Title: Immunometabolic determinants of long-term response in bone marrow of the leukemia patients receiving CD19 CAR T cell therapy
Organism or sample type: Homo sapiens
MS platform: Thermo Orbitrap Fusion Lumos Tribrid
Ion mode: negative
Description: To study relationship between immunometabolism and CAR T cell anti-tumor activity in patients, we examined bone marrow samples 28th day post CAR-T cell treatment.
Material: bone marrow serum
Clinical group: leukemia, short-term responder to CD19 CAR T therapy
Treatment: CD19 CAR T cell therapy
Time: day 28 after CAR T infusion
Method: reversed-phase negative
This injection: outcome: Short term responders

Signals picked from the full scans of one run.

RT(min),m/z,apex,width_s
1.42,709.007,2.3e5,4
1.42,311.017,2.3e5,9
1.42,305.099,2.3e5,3
1.42,750.993,2.2e5,3
1.42,144.967,2.1e5,5
1.42,334.013,2.1e5,14
1.42,1019.084,2.0e5,10
1.42,600.062,1.9e5,9
1.42,335.012,1.9e5,12
1.42,308.025,1.7e5,8
1.43,410.970,8.1e5,6
1.43,711.002,6.8e5,5
1.43,688.023,6.7e5,5
1.43,432.951,5.9e5,5
1.43,687.024,5.6e5,5
1.43,367.997,4.0e5,6
1.43,411.983,3.9e5,6
1.43,741.978,3.5e5,4
1.43,430.988,3.2e5,5
1.43,220.988,3.0e5,6
1.43,217.083,3.0e5,3
1.43,451.941,2.6e5,8
1.43,710.006,2.4e5,5
1.43,692.009,2.2e5,13
1.43,307.026,2.0e5,6
1.43,726.000,2.0e5,5
1.43,748.998,1.7e5,12
1.43,490.911,1.6e5,3
1.44,153.031,6.1e5,3
1.44,373.996,5.2e5,6
1.44,372.997,5.0e5,6
1.44,703.018,3.4e5,6
1.44,166.018,2.7e5,3
1.44,187.109,2.3e5,2
1.44,577.074,2.1e5,2
1.45,714.008,8.1e5,11
1.45,285.990,7.2e5,13
1.45,726.996,7.1e5,5
1.45,153.869,6.8e5,4
1.45,146.082,5.2e5,2
1.45,442.980,4.4e5,5
1.45,155.866,4.1e5,4
1.45,704.017,4.1e5,5
1.45,426.965,3.8e5,5
1.45,450.942,3.7e5,5
1.45,720.998,3.5e5,6
1.45,382.008,3.0e5,7
1.45,448.947,2.9e5,3
1.45,389.992,2.5e5,8
1.45,474.918,2.4e5,5
1.45,458.975,2.3e5,3
1.45,174.956,2.2e5,5
1.45,725.002,2.1e5,3
1.45,469.940,2.0e5,4
1.45,494.951,1.9e5,3
1.45,442.907,1.9e5,5
1.45,118.927,1.8e5,10
1.46,162.839,1.3e6,4
1.46,295.005,6.8e5,19
1.46,205.840,5.5e5,3
1.46,207.837,5.3e5,3
1.46,735.990,4.5e5,7
1.46,164.836,4.0e5,6
1.46,388.992,3.3e5,4
1.46,183.848,2.9e5,5
1.46,176.875,2.9e5,5
1.46,201.802,2.5e5,3
1.46,114.934,2.2e5,9
1.46,185.845,2.2e5,4
1.46,766.989,2.2e5,5
1.46,761.001,2.1e5,4
1.46,215.868,2.0e5,2
1.46,209.834,1.8e5,3
1.46,162.894,1.8e5,5
1.47,218.817,5.9e5,3
1.47,220.814,5.4e5,3
1.47,226.977,4.9e5,5
1.47,245.078,4.8e5,2
1.47,235.926,3.7e5,4
1.47,116.035,3.5e5,3
1.47,281.054,2.9e5,2
1.47,817.101,2.7e5,3
1.47,222.811,1.9e5,3
1.48,224.980,1.1e6,5
1.48,235.008,9.3e5,3
1.48,565.003,6.9e5,4
1.48,166.014,5.8e5,4
1.48,379.011,3.4e5,9
1.48,414.990,3.3e5,4
1.48,419.002,3.0e5,2
1.48,601.005,1.9e5,2
1.48,895.023,1.8e5,4
1.48,873.042,1.8e5,2
1.48,563.009,1.7e5,2
1.48,423.089,1.7e5,2
1.49,649.123,1.1e6,4
1.49,525.059,9.8e5,2
1.49,264.988,9.8e5,3
1.49,705.062,9.1e5,2
1.49,502.033,8.5e5,2
